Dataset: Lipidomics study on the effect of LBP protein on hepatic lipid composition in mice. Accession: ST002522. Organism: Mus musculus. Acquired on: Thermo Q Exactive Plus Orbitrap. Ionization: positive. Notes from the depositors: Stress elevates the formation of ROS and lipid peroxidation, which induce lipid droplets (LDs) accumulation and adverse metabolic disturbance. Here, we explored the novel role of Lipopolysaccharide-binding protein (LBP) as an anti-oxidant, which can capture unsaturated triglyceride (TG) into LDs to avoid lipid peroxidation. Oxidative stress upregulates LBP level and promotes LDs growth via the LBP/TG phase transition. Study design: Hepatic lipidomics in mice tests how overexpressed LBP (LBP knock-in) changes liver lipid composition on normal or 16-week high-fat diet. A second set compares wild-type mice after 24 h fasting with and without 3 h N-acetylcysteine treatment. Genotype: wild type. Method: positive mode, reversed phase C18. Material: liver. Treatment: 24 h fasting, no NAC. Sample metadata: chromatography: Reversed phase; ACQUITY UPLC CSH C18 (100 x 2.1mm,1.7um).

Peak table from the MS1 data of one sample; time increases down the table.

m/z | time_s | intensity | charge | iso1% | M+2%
291.069 | 57 | 4.9e6 | 1 | 10 | -
268.103 | 57 | 3.7e6 | 1 | 11 | -
531.309 | 57 | 2.3e6 | 1 | 28 | -
427.108 | 57 | 1.9e6 | - | - | -
210.133 | 57 | 1.5e6 | - | - | -
250.093 | 57 | 1.2e6 | - | - | -
250.128 | 57 | 1.1e6 | - | - | -
307.043 | 58 | 6.8e6 | 1 | 10 | 6
533.324 | 58 | 6.1e6 | 1 | 31 | 5
295.065 | 58 | 2.5e6 | - | - | -
264.143 | 58 | 2.1e6 | 1 | 13 | -
237.180 | 58 | 1.7e6 | - | - | -
516.298 | 58 | 1.7e6 | - | - | -
480.277 | 58 | 1.7e6 | 1 | 26 | -
246.133 | 58 | 1.5e6 | 1 | 10 | -
498.287 | 58 | 1.4e6 | 1 | 27 | -
514.282 | 58 | 1.0e6 | 1 | 31 | -
230.095 | 58 | 9.4e5 | - | - | -
244.079 | 58 | 7.9e5 | - | - | -
240.053 | 58 | 7.5e5 | - | - | -
462.266 | 58 | 7.3e5 | 1 | 30 | -
282.119 | 58 | 6.2e5 | - | - | -
269.087 | 58 | 5.5e5 | - | - | -
257.147 | 60 | 2.8e6 | 1 | 13 | 13
217.154 | 60 | 1.6e6 | 1 | 14 | -
221.185 | 60 | 1.3e6 | 1 | 12 | -
279.227 | 60 | 1.2e6 | - | - | -
232.116 | 60 | 9.4e5 | - | - | -
538.280 | 60 | 8.6e5 | 1 | 34 | -
462.393 | 60 | 7.5e5 | 1 | 33 | -
204.138 | 60 | 6.8e5 | 1 | 22 | -
377.145 | 60 | 5.4e5 | - | - | -
219.170 | 60 | 5.3e5 | - | - | -
472.312 | 60 | 5.2e5 | - | - | -
213.159 | 61 | 2.4e6 | 1 | 11 | -
386.204 | 61 | 1.3e6 | 1 | 20 | -
460.378 | 61 | 8.3e5 | 1 | 31 | -
458.362 | 61 | 6.9e5 | 1 | 28 | -
246.170 | 61 | 5.7e5 | - | - | -
233.149 | 61 | 5.6e5 | - | - | -
464.282 | 61 | 5.1e5 | 1 | 19 | -
306.263 | 62 | 3.0e6 | 1 | 17 | -
430.367 | 62 | 2.3e6 | 1 | 34 | -
284.219 | 62 | 1.2e6 | 1 | 17 | -
205.097 | 62 | 1.0e6 | 1 | 14 | -
328.245 | 62 | 7.5e5 | - | - | -
364.222 | 62 | 7.1e5 | 1 | 26 | -
273.120 | 62 | 6.6e5 | - | - | -
268.193 | 62 | 6.2e5 | - | - | -
510.268 | 62 | 5.9e5 | 1 | 25 | -
554.253 | 62 | 5.8e5 | 1 | 35 | -
262.237 | 64 | 1.2e7 | 1 | 15 | -
402.178 | 64 | 3.1e6 | 1 | 23 | 7
269.201 | 64 | 2.5e6 | 1 | 22 | -
432.383 | 64 | 1.1e6 | 1 | 32 | -
300.193 | 64 | 8.4e5 | - | - | -
212.957 | 64 | 7.3e5 | - | - | -
337.104 | 64 | 6.9e5 | - | - | -
210.050 | 64 | 6.8e5 | - | - | -
226.024 | 64 | 6.8e5 | - | - | -
442.367 | 64 | 5.6e5 | - | - | -
354.178 | 64 | 4.8e5 | - | - | -
446.399 | 65 | 3.9e6 | 1 | 31 | -
444.383 | 65 | 3.6e6 | 1 | 31 | -
895.713 | 65 | 9.6e5 | 1 | 50 | -
312.250 | 65 | 8.8e5 | - | - | -
444.156 | 65 | 6.5e5 | 1 | 18 | -
241.998 | 65 | 5.6e5 | - | - | -
356.276 | 65 | 5.2e5 | - | - | -
328.224 | 66 | 1.2e6 | - | - | -
893.697 | 66 | 6.1e5 | 1 | 64 | -
407.182 | 66 | 6.0e5 | - | - | -
203.150 | 66 | 5.6e5 | - | - | -
897.726 | 66 | 4.8e5 | 1 | 59 | -
334.294 | 68 | 3.3e6 | 1 | 21 | -
265.111 | 68 | 2.8e6 | - | - | -
570.245 | 68 | 2.1e6 | - | - | -
424.305 | 68 | 9.8e5 | - | - | -
372.250 | 68 | 7.2e5 | - | - | -
241.133 | 68 | 6.5e5 | - | - | -
202.216 | 68 | 5.7e5 | - | - | -
518.310 | 69 | 2.4e6 | 1 | 35 | -
393.285 | 69 | 1.8e6 | - | - | -
428.218 | 69 | 1.1e6 | - | - | -
530.274 | 69 | 1.1e6 | - | - | -
534.305 | 69 | 8.8e5 | - | - | -
260.258 | 69 | 6.4e5 | - | - | -
537.258 | 70 | 2.0e6 | 1 | 39 | -
211.123 | 70 | 1.6e6 | - | - | -
679.315 | 70 | 1.1e6 | 1 | 41 | -
612.331 | 70 | 1.1e6 | 1 | 37 | -
532.289 | 70 | 7.0e5 | - | - | -
227.154 | 71 | 1.2e7 | 1 | 19 | -
488.300 | 71 | 1.1e7 | 1 | 33 | 6
477.379 | 71 | 6.5e6 | 1 | 33 | -
437.192 | 71 | 5.5e6 | 1 | 38 | -
459.248 | 71 | 3.7e6 | - | - | -
499.114 | 71 | 2.4e6 | 1 | 29 | 34
546.305 | 71 | 2.4e6 | - | - | -
641.358 | 71 | 2.2e6 | 1 | 50 | -
414.214 | 71 | 1.8e6 | - | - | -
463.363 | 71 | 1.5e6 | - | - | -
295.117 | 71 | 1.2e6 | - | - | -
397.200 | 71 | 1.2e6 | - | - | -
475.287 | 71 | 7.6e5 | - | - | -
327.007 | 72 | 3.2e6 | - | - | -
406.351 | 72 | 3.0e6 | 1 | 36 | -
591.086 | 72 | 1.7e6 | 1 | 37 | 78
376.258 | 72 | 1.4e6 | - | - | -
373.273 | 72 | 1.3e6 | - | - | -
770.458 | 72 | 1.1e6 | - | - | -
385.311 | 72 | 7.3e5 | - | - | -
368.034 | 72 | 6.7e5 | - | - | -
400.281 | 74 | 6.6e6 | 1 | 26 | -
281.138 | 74 | 4.5e6 | 1 | 16 | -
426.320 | 74 | 3.4e6 | 1 | 24 | -
458.216 | 74 | 2.4e6 | 1 | 31 | -
329.004 | 74 | 2.1e6 | - | - | -
384.307 | 74 | 1.6e6 | - | - | -
444.308 | 74 | 1.5e6 | - | - | -
473.264 | 74 | 1.4e6 | - | - | -
479.145 | 74 | 1.4e6 | - | - | -
846.440 | 74 | 1.4e6 | 1 | 48 | -
441.190 | 74 | 1.1e6 | - | - | -
688.477 | 75 | 2.9e6 | 1 | 53 | -
432.219 | 75 | 7.2e5 | - | - | -
710.458 | 76 | 9.5e5 | - | - | -
356.255 | 77 | 4.8e6 | 1 | 29 | -
340.281 | 77 | 2.3e6 | - | - | -
474.284 | 77 | 1.9e6 | - | - | -
593.483 | 77 | 1.3e6 | - | - | -
355.262 | 77 | 1.1e6 | - | - | -
644.451 | 77 | 1.1e6 | - | - | -
301.230 | 77 | 8.9e5 | - | - | -
463.276 | 77 | 8.7e5 | - | - | -
364.332 | 77 | 8.3e5 | - | - | -
244.263 | 77 | 7.7e5 | - | - | -
282.278 | 77 | 6.6e5 | - | - | -
297.241 | 77 | 5.4e5 | - | - | -
230.247 | 78 | 5.7e6 | 1 | 18 | -
274.287 | 78 | 2.2e6 | - | - | -
486.248 | 78 | 1.7e6 | - | - | -
301.225 | 78 | 1.6e6 | - | - | -
274.296 | 78 | 1.1e6 | - | - | -
258.279 | 78 | 8.9e5 | - | - | -
214.252 | 79 | 1.5e6 | - | - | -
286.309 | 81 | 2.1e6 | 1 | 21 | -
288.289 | 81 | 1.4e6 | - | - | -
200.237 | 81 | 9.1e5 | - | - | -
304.299 | 82 | 7.0e6 | 1 | 24 | -
272.258 | 82 | 3.4e6 | 1 | 17 | -
256.263 | 82 | 1.8e6 | - | - | -
414.372 | 82 | 9.9e5 | - | - | -
363.278 | 82 | 9.0e5 | - | - | -
895.711 | 82 | 7.3e5 | 1 | 61 | -
361.272 | 83 | 2.5e6 | 1 | 22 | -
603.292 | 83 | 1.1e6 | - | - | -
478.235 | 83 | 9.6e5 | - | - | -
353.984 | 83 | 9.1e5 | - | - | -
433.176 | 83 | 7.6e5 | - | - | -
254.247 | 83 | 7.1e5 | - | - | -
604.277 | 83 | 6.6e5 | - | - | -
355.980 | 83 | 5.6e5 | - | - | -
297.195 | 83 | 5.0e5 | - | - | -
296.294 | 83 | 5.0e5 | - | - | -
621.303 | 84 | 2.6e6 | 1 | 45 | -
428.387 | 84 | 1.7e6 | 1 | 31 | -
428.312 | 84 | 1.3e6 | - | - | -
638.328 | 84 | 1.1e6 | 1 | 40 | -
580.278 | 84 | 6.7e5 | - | - | -
384.286 | 86 | 2.3e6 | - | - | -
524.276 | 86 | 1.7e6 | - | - | -
368.312 | 86 | 1.6e6 | - | - | -
434.383 | 86 | 1.3e6 | - | - | -
492.307 | 86 | 1.1e6 | - | - | -
412.339 | 86 | 1.1e6 | - | - | -
412.250 | 86 | 5.9e5 | - | - | -
416.387 | 86 | 5.3e5 | - | - | -
390.356 | 87 | 1.1e7 | 1 | 25 | 4
556.278 | 87 | 4.3e6 | 1 | 27 | -
540.304 | 87 | 1.4e6 | - | - | -
290.283 | 87 | 1.1e6 | - | - | -
422.325 | 87 | 7.8e5 | - | - | -
570.280 | 87 | 7.4e5 | - | - | -
872.768 | 87 | 6.8e5 | - | - | -
500.276 | 88 | 2.2e6 | - | - | -
388.250 | 88 | 1.9e6 | 1 | 24 | -
509.286 | 88 | 1.3e6 | - | - | -
440.336 | 88 | 7.7e5 | - | - | -
1157.653 | 89 | 3.9e6 | 1 | 57 | 24
1173.627 | 89 | 3.5e6 | - | - | -
525.280 | 89 | 6.2e5 | - | - | -
900.797 | 89 | 5.1e5 | - | - | -
658.334 | 91 | 3.9e6 | 1 | 40 | -
869.636 | 91 | 2.7e6 | 1 | 52 | -
572.435 | 91 | 1.8e6 | - | - | -
476.276 | 91 | 1.5e6 | - | - | -
1149.624 | 91 | 1.4e6 | - | - | -
298.273 | 91 | 1.1e6 | - | - | -
310.309 | 91 | 9.7e5 | - | - | -
296.256 | 91 | 8.9e5 | - | - | -
314.341 | 91 | 8.6e5 | - | - | -
582.294 | 92 | 9.0e6 | 1 | 37 | -
566.321 | 92 | 7.6e6 | 1 | 37 | -
468.307 | 92 | 5.6e6 | 1 | 26 | -
279.158 | 92 | 3.2e6 | 1 | 18 | -
528.409 | 92 | 2.5e6 | - | - | -
1133.653 | 92 | 1.8e6 | 1 | 74 | -
564.247 | 92 | 1.5e6 | - | - | -
568.583 | 92 | 1.3e6 | - | - | -
311.257 | 92 | 8.7e5 | - | - | -
688.344 | 92 | 6.7e5 | - | - | -
1093.624 | 93 | 1.0e7 | 1 | 60 | 20
258.278 | 93 | 2.1e6 | - | - | -
301.226 | 93 | 1.5e6 | - | - | -
430.403 | 93 | 1.3e6 | - | - | -
568.085 | 93 | 7.9e5 | - | - | -
484.383 | 94 | 3.6e6 | 1 | 29 | -
548.274 | 94 | 2.6e6 | - | - | -
1109.653 | 94 | 1.7e6 | - | - | -
550.331 | 94 | 1.3e6 | - | - | -
1125.627 | 94 | 1.2e6 | - | - | -
242.283 | 94 | 1.2e6 | - | - | -
554.322 | 94 | 1.0e6 | - | - | -
277.215 | 94 | 9.7e5 | - | - | -
279.231 | 94 | 8.7e5 | - | - | -
385.273 | 95 | 7.2e6 | 1 | 26 | -
295.226 | 95 | 1.3e6 | - | - | -
516.305 | 95 | 7.8e5 | - | - | -
872.769 | 95 | 6.0e5 | - | - | -
1069.624 | 96 | 8.9e6 | 1 | 55 | 23
1051.577 | 96 | 5.6e6 | 1 | 75 | 24
358.979 | 96 | 5.1e6 | - | - | -
440.357 | 96 | 3.3e6 | - | - | -
251.980 | 96 | 2.7e6 | - | - | -
634.334 | 96 | 2.3e6 | - | - | -
1085.653 | 96 | 1.9e6 | 1 | 53 | -
461.286 | 96 | 8.1e5 | - | - | -
301.228 | 98 | 2.5e6 | - | - | -
398.325 | 98 | 1.3e6 | - | - | -
1037.654 | 98 | 1.1e6 | - | - | -
361.273 | 99 | 6.5e6 | 1 | 27 | -
1027.577 | 99 | 5.8e6 | 1 | 62 | 24
332.330 | 99 | 4.2e6 | 1 | 22 | -
396.331 | 99 | 3.0e6 | - | - | -
502.327 | 99 | 2.5e6 | - | - | -
1013.655 | 99 | 2.1e6 | 1 | 42 | -
1067.606 | 99 | 1.1e6 | - | - | -
610.334 | 99 | 9.2e5 | - | - | -
1019.606 | 99 | 8.4e5 | - | - | -
549.277 | 99 | 7.2e5 | - | - | -
448.341 | 100 | 6.0e6 | 1 | 34 | -
360.976 | 100 | 3.2e6 | - | - | -
324.325 | 100 | 3.1e6 | - | - | -
352.304 | 100 | 1.5e6 | - | - | -
495.256 | 100 | 1.3e6 | - | - | -
520.129 | 100 | 1.3e6 | - | - | -
335.278 | 100 | 1.1e6 | - | - | -
1021.624 | 101 | 9.2e6 | 1 | 62 | 27
520.557 | 101 | 1.3e6 | - | - | -
408.394 | 101 | 1.0e6 | - | - | -
634.452 | 101 | 5.7e5 | - | - | -
571.357 | 102 | 7.9e6 | 1 | 21 | -
452.276 | 102 | 5.1e6 | 1 | 28 | -
1003.576 | 102 | 4.4e6 | 1 | 56 | 26
337.273 | 102 | 4.1e6 | 1 | 24 | -
997.624 | 102 | 3.6e6 | 1 | 49 | -
979.576 | 102 | 2.4e6 | 1 | 38 | -
1068.609 | 102 | 7.0e5 | - | - | -
403.232 | 102 | 6.4e5 | - | - | -
1061.655 | 103 | 2.6e6 | 1 | 65 | -
1066.685 | 103 | 1.5e6 | - | - | -
485.286 | 103 | 1.5e6 | - | - | -
505.300 | 103 | 8.3e5 | - | - | -
424.341 | 105 | 1.1e7 | 1 | 28 | -
558.294 | 105 | 1.0e7 | 1 | 29 | 10
482.323 | 105 | 1.0e7 | 1 | 27 | -
325.329 | 105 | 6.0e5 | - | - | -
354.335 | 106 | 1.9e6 | - | - | -
1043.605 | 106 | 9.7e5 | 1 | 105 | -
428.351 | 106 | 7.6e5 | - | - | -
680.479 | 106 | 6.2e5 | - | - | -
528.307 | 107 | 6.3e6 | 1 | 35 | -
366.336 | 107 | 4.7e6 | 1 | 23 | -
500.274 | 107 | 1.1e6 | - | - | -
462.414 | 107 | 7.8e5 | 1 | 46 | -
467.276 | 107 | 6.1e5 | - | - | -
302.295 | 107 | 5.1e5 | - | - | -
350.341 | 108 | 7.9e5 | - | - | -
596.370 | 108 | 5.4e5 | - | - | -
508.339 | 109 | 4.6e6 | 1 | 29 | -
418.388 | 111 | 7.4e6 | 1 | 22 | -
460.268 | 111 | 1.8e6 | 1 | 31 | -
384.394 | 111 | 1.5e6 | - | - | -
584.311 | 111 | 1.2e6 | - | - | -
592.336 | 111 | 9.4e5 | - | - | -
225.138 | 111 | 7.6e5 | - | - | -
688.519 | 111 | 7.3e5 | - | - | -
608.310 | 111 | 7.0e5 | - | - | -
732.546 | 111 | 4.8e5 | - | - | -
504.308 | 113 | 3.1e6 | 1 | 34 | -
442.367 | 113 | 1.3e6 | - | - | -
410.409 | 113 | 8.3e5 | - | - | -
371.326 | 113 | 7.7e5 | - | - | -
644.494 | 113 | 7.6e5 | - | - | -
466.291 | 113 | 5.2e5 | - | - | -
572.370 | 114 | 5.9e6 | 1 | 31 | -
1041.683 | 114 | 2.3e6 | 1 | 57 | -
1037.654 | 114 | 2.1e6 | 1 | 61 | -
444.404 | 114 | 1.8e6 | - | - | -
556.441 | 114 | 8.9e5 | - | - | -
400.377 | 116 | 5.9e6 | 1 | 32 | -
400.341 | 116 | 5.2e6 | 1 | 26 | -
825.667 | 116 | 1.8e6 | 1 | 45 | -
398.261 | 116 | 1.6e6 | - | - | -
342.372 | 116 | 1.6e6 | - | - | -
973.621 | 116 | 1.1e6 | 1 | 48 | -
875.786 | 116 | 9.2e5 | - | - | -
600.468 | 116 | 8.9e5 | - | - | -
309.241 | 116 | 8.9e5 | - | - | -
599.437 | 116 | 8.1e5 | - | - | -
1029.627 | 117 | 2.8e6 | 1 | 58 | -
1003.158 | 117 | 1.3e6 | - | - | -
1010.644 | 117 | 1.1e6 | - | - | -
1026.660 | 117 | 1.0e6 | - | - | -
580.292 | 117 | 8.2e5 | - | - | -
1508.983 | 118 | 4.0e6 | 1 | 61 | -
1261.820 | 118 | 1.5e6 | - | - | -
1014.155 | 118 | 1.4e6 | - | - | -
1486.999 | 118 | 1.3e6 | 1 | 100 | -
515.814 | 118 | 9.9e5 | - | - | -
478.327 | 119 | 4.3e6 | - | - | -
286.310 | 119 | 1.4e6 | - | - | -
444.311 | 119 | 1.2e6 | - | - | -
247.914 | 119 | 1.2e6 | - | - | -
248.165 | 119 | 9.4e5 | - | - | -
1259.315 | 119 | 8.6e5 | - | - | -
762.979 | 119 | 8.4e5 | - | - | -
496.541 | 120 | 2.8e6 | - | - | -
495.629 | 120 | 9.0e5 | - | - | -
586.334 | 121 | 2.4e6 | 1 | 47 | -
530.323 | 121 | 2.1e6 | 1 | 45 | -
531.272 | 121 | 1.9e6 | 1 | 44 | -
1002.657 | 121 | 1.4e6 | 1 | 61 | -
499.317 | 121 | 8.2e5 | - | - | -
496.406 | 123 | 2.2e6 | - | - | -
971.605 | 123 | 2.1e6 | 1 | 68 | -
301.228 | 123 | 2.1e6 | - | - | -
512.414 | 123 | 1.4e6 | - | - | -
479.331 | 123 | 1.3e6 | - | - | -
1044.706 | 123 | 1.2e6 | - | - | -
270.315 | 123 | 8.2e5 | - | - | -
548.299 | 124 | 1.6e6 | 1 | 57 | -
576.331 | 124 | 1.1e6 | - | - | -
851.683 | 124 | 1.0e6 | - | - | -
1024.731 | 124 | 8.9e5 | - | - | -
1402.906 | 124 | 8.2e5 | - | - | -
746.562 | 124 | 6.5e5 | - | - | -
256.299 | 124 | 6.0e5 | - | - | -
426.357 | 125 | 9.1e6 | 1 | 27 | 6
529.398 | 125 | 7.6e6 | 1 | 30 | -
313.273 | 125 | 4.2e6 | 1 | 21 | -
436.281 | 125 | 4.1e6 | - | - | -
907.576 | 126 | 8.9e6 | 1 | 48 | 18
357.355 | 126 | 4.2e6 | - | - | -
342.336 | 126 | 3.7e6 | - | - | -
1043.702 | 126 | 2.1e6 | - | - | -
612.350 | 127 | 1.4e6 | - | - | -
614.483 | 127 | 1.1e6 | - | - | -
468.389 | 127 | 6.8e5 | - | - | -
975.639 | 128 | 7.2e6 | 1 | 44 | 18
476.274 | 128 | 2.9e6 | 1 | 30 | -
424.362 | 128 | 6.1e5 | - | - | -
368.351 | 129 | 1.0e7 | 1 | 21 | -
560.310 | 129 | 3.0e6 | 1 | 30 | -
998.624 | 129 | 8.7e5 | - | - | -
536.296 | 129 | 8.4e5 | - | - | -
487.351 | 129 | 5.6e5 | - | - | -
459.247 | 129 | 4.8e5 | - | - | -
519.324 | 131 | 8.7e6 | - | - | -
548.370 | 131 | 6.6e6 | 1 | 37 | 10
933.591 | 131 | 6.5e6 | 1 | 56 | 14
637.305 | 131 | 5.6e6 | 1 | 39 | 8
601.334 | 131 | 2.4e6 | 1 | 32 | -
1001.655 | 131 | 1.6e6 | - | - | -
462.296 | 131 | 1.0e6 | 1 | 35 | -
658.510 | 131 | 9.4e5 | - | - | -
540.364 | 131 | 5.8e5 | - | - | -
551.380 | 131 | 4.9e5 | - | - | -
682.363 | 132 | 1.1e7 | - | - | -
738.425 | 132 | 4.4e6 | 1 | 39 | -
959.607 | 132 | 2.9e6 | 1 | 54 | -
583.323 | 132 | 2.0e6 | - | - | -
724.409 | 132 | 1.6e6 | - | - | -
1154.619 | 132 | 1.2e6 | 1 | 48 | -
684.369 | 132 | 1.1e6 | - | - | -
324.289 | 132 | 9.9e5 | - | - | -
710.393 | 132 | 8.1e5 | - | - | -
352.356 | 133 | 2.6e6 | 1 | 25 | -
339.288 | 133 | 1.3e6 | - | - | -
